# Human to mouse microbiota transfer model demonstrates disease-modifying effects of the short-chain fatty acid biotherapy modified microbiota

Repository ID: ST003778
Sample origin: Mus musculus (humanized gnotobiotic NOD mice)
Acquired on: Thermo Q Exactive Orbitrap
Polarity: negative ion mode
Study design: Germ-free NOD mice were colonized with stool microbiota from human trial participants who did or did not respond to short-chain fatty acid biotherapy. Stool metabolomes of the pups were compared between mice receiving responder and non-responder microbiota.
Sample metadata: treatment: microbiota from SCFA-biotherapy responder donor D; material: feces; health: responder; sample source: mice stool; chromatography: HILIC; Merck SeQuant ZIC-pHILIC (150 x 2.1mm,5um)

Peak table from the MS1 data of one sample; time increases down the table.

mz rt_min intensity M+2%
177.0919 7.43 2.8e5 -
213.0882 7.43 2.3e5 -
515.3284 7.45 3.4e5 -
284.2675 7.45 3.1e5 -
315.0976 7.46 4.9e5 -
131.0357 7.46 4.7e5 -
299.0562 7.46 4.6e5 -
221.1544 7.46 3.9e5 -
130.9311 7.46 3.6e5 -
255.1341 7.46 2.3e5 -
227.2015 7.48 1.7e6 -
281.1295 7.48 1.6e6 -
154.9807 7.48 4.8e5 -
285.1127 7.48 3.8e5 -
239.1033 7.48 2.4e5 -
316.1355 7.49 1.5e6 -
376.9969 7.49 1.2e6 -
292.9973 7.49 1.0e6 -
569.3016 7.49 7.9e5 -
129.0920 7.49 5.3e5 -
214.0939 7.49 4.5e5 -
381.1910 7.49 4.2e5 -
265.0371 7.49 3.7e5 -
378.2000 7.51 9.9e5 -
264.1381 7.51 9.2e5 -
500.3096 7.51 5.9e5 -
317.6403 7.51 5.9e5 -
355.0982 7.51 5.8e5 -
273.1706 7.51 5.4e5 -
583.2896 7.51 4.4e5 -
446.1556 7.51 3.9e5 -
285.1472 7.51 3.6e5 -
331.6234 7.51 3.4e5 -
150.9892 7.51 3.2e5 -
611.2560 7.52 2.0e6 -
298.6352 7.52 8.9e5 -
941.5084 7.52 7.9e5 -
471.2413 7.52 6.8e5 -
277.9973 7.52 6.5e5 -
294.1791 7.52 5.7e5 -
231.0329 7.52 4.7e5 -
295.6572 7.52 4.4e5 -
241.0985 7.52 3.6e5 -
347.2437 7.52 3.4e5 -
330.6158 7.52 2.9e5 -
116.9344 7.54 1.8e6 -
318.1417 7.54 4.4e5 -
91.0219 7.54 3.5e5 -
504.3403 7.55 8.2e5 -
285.0606 7.55 6.0e5 -
584.3557 7.55 5.1e5 -
556.3256 7.57 1.5e6 -
123.9019 7.57 1.4e6 -
580.3244 7.57 1.0e6 -
582.3393 7.57 7.3e5 -
281.6322 7.57 6.3e5 -
385.2333 7.59 1.2e6 -
294.6017 7.60 2.5e6 -
301.0561 7.60 2.0e6 -
141.0192 7.60 1.7e6 -
303.6067 7.60 1.7e6 -
262.0723 7.62 2.5e6 -
277.1217 7.62 2.4e6 -
325.0926 7.62 2.4e6 -
304.0686 7.62 2.4e6 -
312.1090 7.62 2.3e6 -
124.0403 7.62 2.2e6 -
171.1026 7.62 2.2e6 -
123.0451 7.62 2.2e6 -
228.0509 7.62 2.2e6 -
336.1086 7.62 2.1e6 -
297.0607 7.62 2.1e6 -
247.1188 7.62 2.0e6 -
546.2736 7.62 2.0e6 -
355.1021 7.62 1.9e6 -
436.2821 7.62 1.8e6 -
461.6720 7.62 1.8e6 -
233.0930 7.62 1.6e6 -
201.0769 7.62 1.6e6 -
235.0611 7.62 1.6e6 -
153.0557 7.62 1.4e6 -
219.0676 7.62 1.4e6 -
300.1083 7.62 1.4e6 -
117.0513 7.62 1.4e6 -
367.2116 7.62 1.4e6 -
237.0771 7.62 1.4e6 -
365.1352 7.62 1.3e6 -
96.9597 7.62 1.2e6 -
403.0960 7.62 1.2e6 -
364.1028 7.62 1.1e6 -
334.0926 7.63 2.5e6 -
339.1345 7.63 2.4e6 -
503.3362 7.63 2.4e6 -
405.2647 7.63 2.4e6 -
244.0826 7.63 2.4e6 -
410.2300 7.63 2.4e6 -
350.1244 7.63 2.3e6 -
322.0938 7.63 2.3e6 -
171.0663 7.63 2.3e6 -
209.0820 7.63 2.2e6 -
353.1721 7.63 2.2e6 -
143.0350 7.63 2.2e6 -
286.0931 7.63 2.1e6 -
341.0871 7.63 2.0e6 -
231.1349 7.63 2.0e6 -
287.1507 7.63 2.0e6 -
281.1400 7.63 1.9e6 -
115.0399 7.63 1.9e6 -
376.1035 7.63 1.9e6 -
292.0829 7.63 1.8e6 -
304.5714 7.63 1.8e6 -
128.0352 7.63 1.8e6 -
221.0834 7.63 1.7e6 -
367.2487 7.63 1.7e6 -
212.0926 7.63 1.7e6 -
348.1088 7.63 1.7e6 -
327.0992 7.63 1.6e6 -
258.0982 7.63 1.6e6 -
273.0982 7.63 1.6e6 -
281.0659 7.63 1.6e6 -
299.1269 7.63 1.6e6 -
377.1358 7.63 1.5e6 -
352.1036 7.63 1.5e6 -
321.1095 7.63 1.5e6 -
303.0723 7.63 1.5e6 -
230.1031 7.63 1.5e6 -
278.1029 7.63 1.5e6 -
298.0924 7.63 1.4e6 -
207.0664 7.63 1.3e6 -
281.1151 7.63 1.3e6 -
268.1188 7.63 1.2e6 -
182.0458 7.65 2.5e6 -
272.1358 7.65 2.5e6 -
263.1291 7.65 2.4e6 -
203.0834 7.65 2.4e6 -
222.0773 7.65 2.4e6 -
200.0927 7.65 2.4e6 -
197.0929 7.65 2.3e6 -
195.0858 7.65 2.3e6 -
311.0767 7.65 2.3e6 -
421.1600 7.65 2.2e6 -
225.0770 7.65 2.2e6 -
339.1554 7.65 2.2e6 -
182.0822 7.65 2.2e6 -
409.2221 7.65 2.2e6 -
167.0348 7.65 2.1e6 -
145.0505 7.65 2.1e6 -
547.2772 7.65 2.1e6 -
299.0763 7.65 2.1e6 -
289.1285 7.65 2.0e6 -
225.0876 7.65 2.0e6 -
246.0985 7.65 2.0e6 -
466.2911 7.65 2.0e6 -
235.0278 7.65 1.9e6 -
295.1298 7.65 1.9e6 -
274.1295 7.65 1.8e6 -
251.1128 7.65 1.8e6 -
180.0665 7.65 1.8e6 -
246.0774 7.65 1.8e6 -
306.0982 7.65 1.8e6 -
366.1188 7.65 1.8e6 -
284.1132 7.65 1.8e6 -
224.6089 7.65 1.8e6 -
219.0873 7.65 1.7e6 -
261.1132 7.65 1.7e6 -
215.0923 7.65 1.7e6 -
131.0348 7.65 1.7e6 -
195.0326 7.65 1.7e6 -
247.0391 7.65 1.7e6 -
139.0401 7.65 1.6e6 -
306.1567 7.65 1.6e6 -
624.3498 7.65 1.6e6 -
253.0831 7.65 1.6e6 -
293.1506 7.65 1.5e6 -
279.1232 7.65 1.5e6 -
328.1025 7.65 1.5e6 -
189.0317 7.65 1.5e6 -
316.0829 7.65 1.5e6 -
183.0662 7.65 1.5e6 -
245.1034 7.65 1.5e6 -
201.1142 7.65 1.5e6 -
244.6154 7.65 1.5e6 -
216.0775 7.65 1.5e6 -
391.1764 7.65 1.4e6 -
337.0924 7.65 1.4e6 -
183.0297 7.65 1.3e6 -
153.0670 7.65 1.3e6 -
154.0510 7.65 1.2e6 -
170.0457 7.65 1.2e6 -
231.0875 7.65 1.2e6 -
260.0924 7.65 1.2e6 -
341.1971 7.65 1.2e6 -
235.0717 7.65 1.2e6 -
87.0086 7.65 1.1e6 -
169.0505 7.66 2.4e6 -
351.0390 7.66 2.3e6 -
186.0228 7.66 2.3e6 -
202.0747 7.66 2.3e6 -
351.2170 7.66 2.1e6 -
209.0458 7.66 2.1e6 -
126.0559 7.66 2.1e6 -
186.0770 7.66 2.1e6 -
353.0877 7.66 2.0e6 -
159.0298 7.66 2.0e6 -
367.1024 7.66 2.0e6 -
255.0509 7.66 2.0e6 -
363.1806 7.66 1.9e6 -
195.0767 7.66 1.9e6 -
217.1081 7.66 1.9e6 -
221.0123 7.66 1.9e6 -
284.0772 7.66 1.9e6 -
255.0874 7.66 1.7e6 -
274.0387 7.66 1.7e6 -
389.1638 7.66 1.6e6 -
267.0870 7.66 1.5e6 -
236.0926 7.66 1.5e6 -
189.0767 7.66 1.5e6 -
329.6082 7.66 1.4e6 -
235.0821 7.66 1.4e6 -
165.0666 7.66 1.3e6 -
137.0242 7.66 1.0e6 -
247.0822 7.68 1.9e6 -
322.1155 7.68 1.9e6 -
450.2240 7.68 1.5e6 -
200.0563 7.68 1.5e6 -
168.0666 7.69 2.1e6 -
249.0073 7.69 7.6e5 -
171.0298 7.71 2.2e6 -
178.0258 7.71 1.1e6 -
114.9362 7.71 9.0e5 -
285.0409 7.72 1.4e6 -
265.1074 7.72 8.5e5 -
229.0824 7.72 8.2e5 -
283.2644 7.72 7.9e5 -
338.0883 7.72 7.5e5 -
457.3681 7.72 5.0e5 -
237.0882 7.72 4.7e5 -
198.0489 7.72 4.6e5 -
144.0665 7.74 2.1e6 -
218.0668 7.74 7.6e5 -
217.0354 7.74 6.1e5 -
220.0727 7.75 2.0e6 -
350.0882 7.75 9.4e5 -
288.1558 7.75 6.1e5 -
274.0752 7.75 5.8e5 -
137.0718 7.75 4.6e5 -
405.1185 7.75 3.9e5 -
610.1482 7.75 3.5e5 -
147.0662 7.77 2.0e6 -
640.1587 7.77 6.7e5 -
320.0790 7.77 6.3e5 -
245.0237 7.77 4.7e5 -
637.1392 7.77 4.3e5 -
116.9344 7.77 3.9e5 -
190.0180 7.78 1.4e6 -
166.0143 7.78 8.6e5 -
246.1343 7.78 4.2e5 -
226.0179 7.80 4.2e5 -
363.1271 7.80 4.0e5 -
312.1569 7.80 3.9e5 -
184.0437 7.80 3.4e5 -
137.0356 7.81 6.6e5 -
202.1084 7.81 3.8e5 -
491.1252 7.83 2.2e6 -
249.0878 7.83 1.4e6 -
165.0292 7.83 1.1e6 -
256.0940 7.83 9.1e5 -
293.1757 7.83 8.7e5 -
228.0510 7.83 5.5e5 -
459.1295 7.83 5.2e5 -
188.1292 7.83 4.2e5 -
183.0773 7.83 4.1e5 -
141.0557 7.83 3.3e5 -
226.1082 7.83 3.1e5 -
320.1347 7.83 2.9e5 -
363.1465 7.84 4.8e5 -
309.0620 7.84 4.3e5 -
317.0862 7.84 3.3e5 -
677.4940 7.84 2.9e5 -
227.0929 7.84 2.9e5 -
398.0747 7.84 2.6e5 -
165.0671 7.86 1.6e6 -
165.0785 7.86 1.0e6 -
247.5438 7.86 5.0e5 -
169.0981 7.86 4.1e5 -
135.0450 7.86 3.3e5 -
165.0327 7.87 1.5e6 -
165.0743 7.87 1.4e6 -
123.9020 7.87 1.3e6 -
245.0580 7.87 9.2e5 -
234.0882 7.87 7.2e5 -
298.1292 7.87 3.7e5 -
236.1046 7.87 3.0e5 -
188.0927 7.89 1.4e6 -
218.0127 7.89 5.2e5 -
203.0351 7.89 5.2e5 -
342.1187 7.89 4.8e5 -
349.0028 7.89 4.7e5 -
286.0762 7.89 3.3e5 -
187.0376 7.90 1.2e6 -
227.2015 7.90 7.6e5 -
554.1403 7.90 6.4e5 -
189.0557 7.90 5.5e5 -
254.1144 7.90 5.2e5 -
267.1466 7.90 4.8e5 -
326.0881 7.90 4.4e5 -
151.0070 7.90 3.8e5 -
96.9696 7.90 2.7e5 -
349.1524 7.92 1.8e6 -
298.0924 7.92 6.2e5 -
453.2139 7.92 5.5e5 -
106.0414 7.92 4.2e5 -
179.0825 7.92 3.1e5 -
302.0591 7.92 3.1e5 -
209.0927 7.92 3.1e5 -
258.1448 7.93 6.7e5 -
332.0619 7.93 4.4e5 -
280.0945 7.93 4.3e5 -
435.1767 7.93 4.0e5 -
233.0452 7.93 2.9e5 -
262.0860 7.95 1.3e6 -
253.1081 7.95 1.2e6 -
201.0226 7.95 6.6e5 -
453.1005 7.95 5.6e5 -
240.0988 7.95 5.2e5 -
397.1711 7.95 4.3e5 -
248.0565 7.95 3.7e5 -
465.2355 7.95 3.7e5 -
118.0410 7.95 3.1e5 -
323.1244 7.96 5.3e5 -
267.1351 7.96 3.9e5 -
164.0353 7.96 3.4e5 -
318.1672 7.96 3.2e5 -
315.0718 7.96 2.9e5 -
241.2172 7.98 9.8e5 -
236.0923 7.98 6.6e5 -
357.1916 7.98 5.9e5 -
287.1257 7.98 4.2e5 -
123.0563 7.98 3.8e5 -
401.1081 7.98 3.5e5 -
392.1816 7.98 2.8e5 -
331.1030 7.98 2.7e5 -
240.0603 7.99 7.6e5 -
198.0406 7.99 2.9e5 -
361.1616 7.99 2.3e5 -
238.0351 8.01 1.1e6 -
182.0370 8.01 8.6e5 -
354.1193 8.01 5.1e5 -
282.0287 8.01 4.3e5 -
312.1568 8.01 4.0e5 -
204.0320 8.01 3.5e5 -
373.1120 8.01 3.5e5 -
183.0133 8.01 3.4e5 -
116.0503 8.01 3.2e5 -
94.0296 8.01 2.9e5 -
303.1451 8.01 2.8e5 -
212.0327 8.02 2.3e6 -
266.0894 8.02 6.9e5 -
333.0284 8.02 4.6e5 -
277.2172 8.02 4.5e5 -
335.1242 8.02 3.4e5 -
156.0600 8.02 3.0e5 -
140.0715 8.02 3.0e5 -
406.1985 8.02 3.0e5 -
113.0356 8.02 2.6e5 -
221.0126 8.04 7.4e5 -
414.0867 8.04 5.5e5 -
311.1045 8.04 4.7e5 -
172.0402 8.04 3.9e5 -
159.0662 8.04 3.5e5 -
137.0242 8.04 2.9e5 -
319.1298 8.04 2.9e5 -
306.1180 8.04 2.3e5 -
272.0766 8.05 2.3e6 -
365.0822 8.05 8.5e5 -
633.2935 8.05 6.9e5 -
384.1296 8.05 4.9e5 -
428.0851 8.05 4.0e5 -
231.0770 8.05 3.7e5 -
403.0910 8.05 3.2e5 -
163.0404 8.05 3.1e5 -
804.4464 8.05 2.9e5 -
185.0818 8.05 2.8e5 -
271.0599 8.05 2.6e5 -
206.0841 8.05 2.3e5 -
144.0453 8.07 1.9e6 -
189.0451 8.07 1.3e6 -
379.0966 8.07 1.2e6 -
152.9862 8.07 8.4e5 -
193.0174 8.07 6.1e5 -
131.0373 8.07 5.3e5 -
291.1348 8.07 4.1e5 -
300.0725 8.07 4.0e5 -
377.1341 8.07 3.3e5 -
371.2179 8.07 2.9e5 -
323.1609 8.07 2.5e5 -
292.0504 8.07 2.4e5 -
190.0693 8.08 1.6e6 -
111.0199 8.08 8.3e5 -
595.1296 8.08 5.9e5 -
